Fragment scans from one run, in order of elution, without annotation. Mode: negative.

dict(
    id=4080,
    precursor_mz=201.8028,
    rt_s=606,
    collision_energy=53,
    masses=[164.838, 91.994, 91.989, 166.835, 75.997],
    heights=[100, 45, 38, 33, 22]
)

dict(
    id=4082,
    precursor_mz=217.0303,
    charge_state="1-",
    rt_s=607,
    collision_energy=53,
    masses=[91.993, 73.499, 154.306, 125.025, 103.505, 56.887, 59.480, 75.795],
    heights=[100, 88, 82, 80, 78, 69, 66, 63]
)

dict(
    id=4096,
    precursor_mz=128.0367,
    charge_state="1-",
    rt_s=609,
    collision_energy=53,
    masses=[128.037, 98.798, 99.497, 101.727, 51.129, 55.954],
    heights=[100, 6, 5, 5, 5, 4]
)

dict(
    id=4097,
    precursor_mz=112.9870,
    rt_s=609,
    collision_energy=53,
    masses=[68.996],
    heights=[100]
)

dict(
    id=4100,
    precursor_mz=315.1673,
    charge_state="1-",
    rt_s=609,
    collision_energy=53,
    masses=[315.168, 73.041, 88.041, 91.992, 230.972, 74.025, 248.267, 130.144],
    heights=[100, 46, 45, 34, 22, 21, 20, 19]
)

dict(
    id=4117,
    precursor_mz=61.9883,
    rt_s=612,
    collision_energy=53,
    masses=[61.988],
    heights=[100]
)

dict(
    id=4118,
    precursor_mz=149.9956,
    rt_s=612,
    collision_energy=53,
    masses=[149.996, 91.992, 121.879, 61.459, 52.344],
    heights=[100, 77, 71, 62, 53]
)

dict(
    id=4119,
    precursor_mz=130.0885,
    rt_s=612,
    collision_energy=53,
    masses=[130.088, 88.041, 91.992, 68.097],
    heights=[100, 33, 24, 16]
)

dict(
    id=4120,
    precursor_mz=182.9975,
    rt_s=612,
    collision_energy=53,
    masses=[68.996, 112.987, 101.026, 80.966],
    heights=[100, 27, 4, 3]
)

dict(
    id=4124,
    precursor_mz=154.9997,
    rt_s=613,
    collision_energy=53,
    masses=[55.019, 154.999, 131.175, 69.889, 71.106, 66.993],
    heights=[100, 47, 42, 39, 38, 35]
)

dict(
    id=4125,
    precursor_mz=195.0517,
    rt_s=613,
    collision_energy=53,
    masses=[91.990, 59.014, 139.050, 104.135, 104.896],
    heights=[100, 31, 25, 23, 23]
)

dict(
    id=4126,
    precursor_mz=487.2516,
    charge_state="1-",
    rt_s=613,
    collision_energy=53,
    masses=[91.989, 186.126, 487.254, 339.888, 472.338, 314.007, 146.843, 72.089],
    heights=[100, 56, 49, 37, 36, 31, 30, 28]
)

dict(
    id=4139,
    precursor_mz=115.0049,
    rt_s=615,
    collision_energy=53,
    masses=[71.014, 91.990, 66.960, 105.909],
    heights=[100, 49, 29, 28]
)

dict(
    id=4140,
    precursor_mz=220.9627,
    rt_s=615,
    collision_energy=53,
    masses=[68.996, 91.992, 112.987, 213.108, 102.138],
    heights=[100, 32, 21, 15, 14]
)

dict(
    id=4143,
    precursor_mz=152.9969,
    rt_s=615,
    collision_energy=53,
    masses=[78.959, 152.998, 91.988, 91.993, 54.077],
    heights=[100, 21, 6, 6, 3]
)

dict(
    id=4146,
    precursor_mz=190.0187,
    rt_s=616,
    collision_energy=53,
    masses=[61.988, 91.994, 91.989, 143.868, 57.024, 112.042],
    heights=[100, 83, 71, 59, 52, 50]
)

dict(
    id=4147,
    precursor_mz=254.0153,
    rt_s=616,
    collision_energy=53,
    masses=[61.988, 91.992, 142.881, 68.056],
    heights=[100, 25, 7, 5]
)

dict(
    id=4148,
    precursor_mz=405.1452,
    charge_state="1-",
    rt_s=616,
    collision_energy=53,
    masses=[91.991, 270.811, 138.291, 184.501, 79.426, 66.175, 60.267],
    heights=[100, 35, 29, 27, 27, 24, 23]
)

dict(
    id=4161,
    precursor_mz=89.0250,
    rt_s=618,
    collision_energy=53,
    masses=[89.025, 71.014, 87.009, 82.856, 62.376],
    heights=[100, 3, 2, 2, 2]
)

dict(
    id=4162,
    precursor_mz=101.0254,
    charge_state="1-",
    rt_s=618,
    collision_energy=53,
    masses=[84.952, 101.025, 91.991, 57.035],
    heights=[100, 57, 31, 23]
)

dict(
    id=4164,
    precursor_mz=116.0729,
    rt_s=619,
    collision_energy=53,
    masses=[116.073, 74.025, 56.660, 84.747, 51.419],
    heights=[100, 19, 14, 14, 14]
)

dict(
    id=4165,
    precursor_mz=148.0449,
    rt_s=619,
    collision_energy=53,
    masses=[91.993, 72.391, 55.854, 51.193, 70.453],
    heights=[100, 60, 53, 46, 45]
)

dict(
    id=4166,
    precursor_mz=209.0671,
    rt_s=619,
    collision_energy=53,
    masses=[91.991, 110.084, 99.111, 94.881, 71.078],
    heights=[100, 51, 49, 48, 47]
)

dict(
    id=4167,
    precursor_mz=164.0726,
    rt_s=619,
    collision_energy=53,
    masses=[102.126, 125.658, 59.354, 76.739, 50.032, 69.720, 62.685],
    heights=[100, 97, 92, 91, 85, 84, 83]
)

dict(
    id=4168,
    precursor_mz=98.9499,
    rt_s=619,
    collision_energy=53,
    masses=[98.950, 82.955],
    heights=[100, 16]
)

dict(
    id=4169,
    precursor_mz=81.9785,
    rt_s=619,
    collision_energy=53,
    masses=[74.882, 68.019, 71.570, 55.791, 65.245],
    heights=[100, 92, 78, 78, 74]
)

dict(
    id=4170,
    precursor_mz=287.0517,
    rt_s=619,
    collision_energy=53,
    masses=[111.021, 91.990, 174.195, 265.868, 102.862, 154.023],
    heights=[100, 48, 23, 23, 22, 20]
)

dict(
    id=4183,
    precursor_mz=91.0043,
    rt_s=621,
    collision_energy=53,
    masses=[81.243, 61.335, 56.450, 56.658, 53.344, 57.097, 66.032, 57.343, 55.317, 60.523, 53.319, 53.961],
    heights=[100, 91, 79, 78, 77, 76, 75, 72, 65, 64, 64, 62]
)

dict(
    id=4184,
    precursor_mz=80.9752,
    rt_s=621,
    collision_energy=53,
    masses=[74.325, 56.197, 72.916, 52.344, 51.163],
    heights=[100, 97, 96, 95, 76]
)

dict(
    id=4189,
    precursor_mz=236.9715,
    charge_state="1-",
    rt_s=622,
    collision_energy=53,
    masses=[172.871, 53.079, 111.915, 105.101],
    heights=[100, 88, 81, 80]
)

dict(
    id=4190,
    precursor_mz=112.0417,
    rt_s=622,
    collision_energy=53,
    masses=[91.989, 105.176, 75.322],
    heights=[100, 86, 68]
)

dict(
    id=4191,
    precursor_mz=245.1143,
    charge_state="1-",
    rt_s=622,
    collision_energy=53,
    masses=[91.991, 116.073, 200.930, 83.916, 75.976],
    heights=[100, 85, 60, 50, 44]
)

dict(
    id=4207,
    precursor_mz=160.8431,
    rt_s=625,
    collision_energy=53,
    masses=[160.843, 133.511, 87.279, 98.203, 89.627, 141.216, 59.555],
    heights=[100, 4, 4, 4, 4, 3, 3]
)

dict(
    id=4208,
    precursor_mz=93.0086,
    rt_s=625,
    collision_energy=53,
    masses=[86.508, 69.828, 93.010, 82.266],
    heights=[100, 94, 93, 76]
)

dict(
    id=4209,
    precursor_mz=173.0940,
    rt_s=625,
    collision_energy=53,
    masses=[129.105, 173.094, 116.073, 154.949, 112.990, 165.044],
    heights=[100, 98, 92, 50, 46, 35]
)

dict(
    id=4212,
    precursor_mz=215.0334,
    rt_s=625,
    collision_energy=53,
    masses=[91.991, 144.884, 121.091, 195.061],
    heights=[100, 59, 55, 52]
)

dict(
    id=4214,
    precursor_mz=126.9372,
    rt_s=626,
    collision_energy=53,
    masses=[82.947, 91.990, 120.596, 106.721, 53.695, 109.175],
    heights=[100, 50, 36, 34, 31, 31]
)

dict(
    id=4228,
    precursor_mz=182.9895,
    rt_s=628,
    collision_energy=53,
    masses=[68.996, 112.987],
    heights=[100, 24]
)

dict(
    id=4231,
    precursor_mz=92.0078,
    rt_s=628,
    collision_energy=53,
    masses=[77.466, 68.425, 80.255, 56.501, 74.605],
    heights=[100, 89, 73, 66, 64]
)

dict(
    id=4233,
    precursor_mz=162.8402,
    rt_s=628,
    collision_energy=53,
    masses=[162.840, 91.992, 117.820, 117.116, 127.174, 80.279],
    heights=[100, 26, 12, 11, 10, 10]
)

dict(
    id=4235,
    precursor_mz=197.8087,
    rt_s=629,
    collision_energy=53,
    masses=[162.840, 67.813, 91.990, 111.286, 72.680, 62.718, 56.933],
    heights=[100, 41, 41, 41, 39, 37, 30]
)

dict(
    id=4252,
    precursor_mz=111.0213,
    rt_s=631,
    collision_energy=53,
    masses=[111.021, 91.989, 91.994, 90.904, 50.948],
    heights=[100, 11, 9, 9, 8]
)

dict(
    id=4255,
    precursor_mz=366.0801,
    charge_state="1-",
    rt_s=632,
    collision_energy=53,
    masses=[230.614, 121.154, 70.683, 72.233, 59.042],
    heights=[100, 77, 71, 71, 65]
)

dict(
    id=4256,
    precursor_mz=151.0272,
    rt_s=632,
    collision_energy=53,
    masses=[151.028, 108.022, 91.993, 115.086],
    heights=[100, 71, 56, 36]
)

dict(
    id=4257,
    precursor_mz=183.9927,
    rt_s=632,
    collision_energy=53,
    masses=[68.996, 70.000, 113.991, 91.996, 175.183, 79.050],
    heights=[100, 34, 24, 22, 21, 19]
)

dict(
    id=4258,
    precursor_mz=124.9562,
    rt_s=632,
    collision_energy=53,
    masses=[91.989, 97.731, 73.695, 105.624, 108.254, 51.482, 57.250],
    heights=[100, 88, 86, 84, 83, 68, 67]
)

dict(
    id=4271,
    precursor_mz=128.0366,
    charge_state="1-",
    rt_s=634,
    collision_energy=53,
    masses=[128.037, 109.990, 57.948],
    heights=[100, 4, 3]
)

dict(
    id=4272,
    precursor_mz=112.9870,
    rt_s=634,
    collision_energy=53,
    masses=[68.996, 112.987],
    heights=[100, 4]
)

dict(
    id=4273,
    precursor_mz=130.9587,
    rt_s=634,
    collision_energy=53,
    masses=[91.991, 61.937, 97.967, 70.090],
    heights=[100, 60, 57, 55]
)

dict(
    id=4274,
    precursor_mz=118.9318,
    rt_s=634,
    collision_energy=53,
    masses=[83.154, 95.709, 64.525, 61.992],
    heights=[100, 93, 86, 85]
)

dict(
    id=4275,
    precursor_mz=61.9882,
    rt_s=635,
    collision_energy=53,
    masses=[61.988],
    heights=[100]
)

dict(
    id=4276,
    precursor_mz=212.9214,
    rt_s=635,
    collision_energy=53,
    masses=[165.372, 101.195, 128.961, 116.665, 66.507, 53.372],
    heights=[100, 90, 87, 85, 83, 71]
)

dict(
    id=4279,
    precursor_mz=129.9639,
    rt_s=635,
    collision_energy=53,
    masses=[86.696, 52.191],
    heights=[100, 73]
)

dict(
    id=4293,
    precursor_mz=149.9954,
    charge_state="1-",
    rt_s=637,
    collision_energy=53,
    masses=[83.367, 112.517, 94.639, 77.901, 91.994, 59.776, 55.349, 60.226, 59.125],
    heights=[100, 95, 90, 89, 86, 82, 79, 78, 77]
)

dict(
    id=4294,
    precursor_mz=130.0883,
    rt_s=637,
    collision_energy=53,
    masses=[130.089, 91.989, 88.041, 71.876, 93.856],
    heights=[100, 10, 9, 7, 6]
)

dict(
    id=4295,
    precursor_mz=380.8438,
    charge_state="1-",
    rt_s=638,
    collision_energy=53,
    masses=[128.961, 91.991, 157.198, 160.073],
    heights=[100, 65, 21, 20]
)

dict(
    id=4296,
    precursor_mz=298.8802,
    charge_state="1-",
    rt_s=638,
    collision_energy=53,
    masses=[91.989, 130.960, 216.620, 108.370, 67.082, 54.142, 87.166, 65.852],
    heights=[100, 38, 31, 29, 27, 26, 26, 26]
)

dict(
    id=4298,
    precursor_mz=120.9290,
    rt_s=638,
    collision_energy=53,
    masses=[84.255, 66.536, 70.277, 95.116, 61.554, 87.231, 76.711],
    heights=[100, 74, 73, 73, 71, 67, 64]
)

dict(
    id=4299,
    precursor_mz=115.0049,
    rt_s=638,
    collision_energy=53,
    masses=[71.014, 91.994, 59.053, 52.082],
    heights=[100, 97, 47, 41]
)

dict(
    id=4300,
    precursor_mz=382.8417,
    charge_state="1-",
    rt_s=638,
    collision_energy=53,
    masses=[91.992, 109.537, 105.758, 236.899, 152.280, 77.201, 59.211, 81.764, 55.397, 54.235],
    heights=[100, 68, 62, 61, 61, 60, 58, 56, 50, 49]
)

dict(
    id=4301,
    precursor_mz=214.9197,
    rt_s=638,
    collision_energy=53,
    masses=[89.905, 210.038, 54.338, 58.136],
    heights=[100, 82, 79, 73]
)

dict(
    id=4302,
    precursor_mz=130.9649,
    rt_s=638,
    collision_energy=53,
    masses=[90.528, 77.240, 78.937, 50.545],
    heights=[100, 97, 90, 68]
)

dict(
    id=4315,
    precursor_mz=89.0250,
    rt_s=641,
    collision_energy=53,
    masses=[89.025, 71.014, 51.335, 75.749],
    heights=[100, 2, 2, 2]
)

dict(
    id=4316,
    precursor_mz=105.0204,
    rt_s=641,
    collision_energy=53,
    masses=[91.989, 59.014, 105.020, 91.995],
    heights=[100, 100, 97, 64]
)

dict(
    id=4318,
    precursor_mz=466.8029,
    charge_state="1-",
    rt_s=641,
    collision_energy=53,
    masses=[91.989, 91.995, 128.961, 138.151, 335.693, 88.947, 406.369],
    heights=[100, 56, 49, 30, 28, 28, 28]
)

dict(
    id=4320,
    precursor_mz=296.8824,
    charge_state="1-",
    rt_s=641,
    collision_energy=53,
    masses=[91.989, 262.990, 145.077, 59.044, 50.992],
    heights=[100, 34, 34, 30, 28]
)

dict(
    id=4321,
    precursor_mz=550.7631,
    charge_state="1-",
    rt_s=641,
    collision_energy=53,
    masses=[91.990, 128.961, 235.768, 231.109, 226.007, 117.070, 75.923, 117.079, 210.244, 57.067, 51.927],
    heights=[100, 20, 19, 18, 18, 17, 16, 16, 16, 15, 14]
)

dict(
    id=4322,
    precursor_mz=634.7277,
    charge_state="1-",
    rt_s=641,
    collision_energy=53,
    masses=[543.165, 128.960, 418.497, 91.991, 401.906, 220.833, 469.847, 268.809, 167.146],
    heights=[100, 99, 93, 86, 77, 73, 73, 66, 64]
)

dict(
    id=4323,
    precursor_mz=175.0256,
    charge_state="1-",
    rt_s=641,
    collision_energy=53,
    masses=[87.009, 91.993, 129.639, 118.137, 74.834, 63.782, 63.160],
    heights=[100, 51, 44, 38, 36, 30, 29]
)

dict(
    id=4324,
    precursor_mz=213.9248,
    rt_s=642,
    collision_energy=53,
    masses=[91.993, 163.615, 189.125, 54.367, 59.537, 183.395, 64.875, 83.825, 73.907],
    heights=[100, 74, 73, 69, 65, 59, 56, 52, 52]
)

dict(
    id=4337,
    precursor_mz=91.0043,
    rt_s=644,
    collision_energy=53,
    masses=[55.119, 67.450, 76.189, 74.051, 74.789],
    heights=[100, 90, 77, 74, 72]
)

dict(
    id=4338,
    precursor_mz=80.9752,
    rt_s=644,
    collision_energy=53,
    masses=[75.997, 52.978, 67.975],
    heights=[100, 99, 88]
)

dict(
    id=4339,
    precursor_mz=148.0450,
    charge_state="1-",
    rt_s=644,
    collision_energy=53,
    masses=[115.330, 68.427, 102.720, 117.045, 93.591],
    heights=[100, 89, 88, 86, 71]
)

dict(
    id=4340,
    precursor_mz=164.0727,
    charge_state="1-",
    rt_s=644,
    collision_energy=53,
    masses=[147.047, 164.073, 108.687, 109.744, 84.277, 121.333, 63.899, 75.322, 54.211, 75.252],
    heights=[100, 60, 22, 22, 21, 20, 19, 19, 19, 19]
)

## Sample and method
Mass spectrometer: Thermo Q Exactive Orbitrap
Run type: pooled QC
Sample: sample source: Quality Control; treatment group: Quality Control; material: Duodenum; chromatography: HILIC; Merck SeQuant ZIC-HILIC (150 x 2.1 mm, 5 µm)
Title: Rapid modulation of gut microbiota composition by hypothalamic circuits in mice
